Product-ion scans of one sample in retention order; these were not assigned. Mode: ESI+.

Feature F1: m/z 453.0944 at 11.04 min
M/Z = 217.0159 259.0645 259.0848 453.0927
rel. int. = 36 100 5 26

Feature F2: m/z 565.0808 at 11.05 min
M/Z = 116.9698 195.0358 210.9005 268.9496 295.0067 310.9975 329.0065 353.0394 371.0537 565.0834
rel. int. = 4 31 3 5 2 9 19 2 100 7

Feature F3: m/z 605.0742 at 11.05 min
M/Z = 217.0172 411.0468 587.0460 605.0719
rel. int. = 100 84 13 7

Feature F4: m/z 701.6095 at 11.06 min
M/Z = 184.0782 579.5348 660.5996 660.6268 660.6486
rel. int. = 88 100 71 24 95

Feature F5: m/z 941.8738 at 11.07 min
M/Z = 599.5303 600.4978 642.5551 642.5745 643.5991 643.6230 644.6063 659.5866 924.8576 937.8207
rel. int. = 12 21 19 33 14 13 90 16 77 100

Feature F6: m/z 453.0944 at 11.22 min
M/Z = 217.0171 259.0652 453.0935
rel. int. = 40 100 29

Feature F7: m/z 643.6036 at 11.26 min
M/Z = 81.0730 97.1006 123.1145 449.3593 449.3892 643.6019
rel. int. = 1 2 1 2 2 100

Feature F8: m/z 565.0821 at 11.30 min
M/Z = 116.9673 195.0360 268.9509 310.9983 329.0066 353.0455 371.0537 565.0845
rel. int. = 4 26 3 5 13 3 100 7

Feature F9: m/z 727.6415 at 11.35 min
M/Z = 359.2239 359.2910 533.2680 686.4498 727.6336
rel. int. = 2 3 2 2 100

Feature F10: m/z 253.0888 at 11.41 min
M/Z = 59.0643 88.9384 114.9527 116.9688 134.9787 152.9894 195.0362 253.0894
rel. int. = 43 3 3 80 7 3 100 10

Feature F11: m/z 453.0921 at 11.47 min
M/Z = 217.0187 259.0648 350.8726 453.0959
rel. int. = 35 100 3 22

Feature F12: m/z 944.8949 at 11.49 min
M/Z = 575.5060 601.5176 645.6191 647.6328 671.5792 671.6300 673.6461 927.8580 927.8800 944.8922
rel. int. = 12 13 68 69 7 23 7 6 11 100

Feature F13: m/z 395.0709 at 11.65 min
M/Z = 98.9404 140.9863 148.8887 158.9986 201.0440 219.0534 232.9834 335.0510 395.0738
rel. int. = 6 13 3 4 100 3 4 4 60

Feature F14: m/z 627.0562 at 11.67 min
M/Z = 217.0175 239.0000 348.8721 393.0367 411.0441 433.0287 450.9774 540.8798 609.0477 627.0522
rel. int. = 17 100 6 43 4 74 10 6 47 16

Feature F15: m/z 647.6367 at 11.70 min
M/Z = 57.0726 71.0874 97.1054 217.0216 259.0655 453.1000 453.3305 629.5291 645.5887 647.6329
rel. int. = 1 1 1 1 2 1 1 1 1 100

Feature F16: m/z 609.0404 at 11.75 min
M/Z = 217.0183 306.9260 393.0359 548.9426 609.0491
rel. int. = 15 3 100 4 16

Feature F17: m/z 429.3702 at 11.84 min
M/Z = 116.9675 156.9992 165.0909 193.0209 195.0357 235.0671 237.0838 329.0074 371.0541 429.3742
rel. int. = 23 14 32 28 64 75 20 20 100 93

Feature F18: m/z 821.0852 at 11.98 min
M/Z = 217.0179 238.9999 393.0366 433.0275 450.9777 609.0483 626.9971 627.0549 803.0703 821.0734
rel. int. = 7 37 52 60 12 62 100 34 53 22

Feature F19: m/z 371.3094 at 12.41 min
M/Z = 116.9688 134.9790 184.8553 195.0361 267.0008 268.9505 310.9966 329.0078 353.0459 355.0722
rel. int. = 55 6 5 100 4 11 15 31 7 4

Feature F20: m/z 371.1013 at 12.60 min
M/Z = 116.9686 134.9788 184.8558 195.0360 266.9999 268.9506 310.9971 329.0078 353.0450 355.0708
rel. int. = 53 5 6 100 4 11 13 30 6 5

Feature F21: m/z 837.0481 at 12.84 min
M/Z = 393.0366 448.9935 643.0223 819.0411 837.0506
rel. int. = 12 72 47 100 14

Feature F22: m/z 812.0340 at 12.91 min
M/Z = 441.9865 515.9011 531.8954 575.9579 618.0035 812.0325
rel. int. = 13 5 3 3 100 26

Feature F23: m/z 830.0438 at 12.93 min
M/Z = 441.9867 515.8953 575.9606 618.0035 636.0126 812.0326 830.0391
rel. int. = 21 3 2 100 10 41 6

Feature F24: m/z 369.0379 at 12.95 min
M/Z = 116.9694 157.0002 193.0199 195.0368 224.8925 308.9775 308.9911 326.9918 351.0365 369.0396
rel. int. = 18 16 17 21 6 14 11 19 14 100

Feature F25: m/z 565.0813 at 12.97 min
M/Z = 116.9684 195.0358 268.9504 310.9976 329.0073 353.0449 371.0541 565.0824
rel. int. = 4 27 4 6 14 3 100 11

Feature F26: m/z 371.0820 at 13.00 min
M/Z = 116.9683 134.9785 159.0157 184.8551 195.0357 268.9486 295.0032 310.9980 329.0072 353.0430
rel. int. = 52 5 3 5 100 12 3 13 32 10

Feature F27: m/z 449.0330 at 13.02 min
M/Z = 116.9680 244.8358 255.0041 255.0210 262.8333 413.0358 429.6829 431.0148 449.0299
rel. int. = 32 7 18 11 15 5 19 43 100

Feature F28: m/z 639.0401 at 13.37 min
M/Z = 116.9700 134.9791 195.0366 371.0546 389.0601 639.0438
rel. int. = 14 2 100 20 5 46

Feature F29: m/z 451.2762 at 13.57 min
M/Z = 59.0661 195.0367 214.9508 390.9745 451.2735
rel. int. = 11 30 4 100 23

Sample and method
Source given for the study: Homo sapiens/Rattus norvegicus
This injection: method: QTOF positive mode
Title: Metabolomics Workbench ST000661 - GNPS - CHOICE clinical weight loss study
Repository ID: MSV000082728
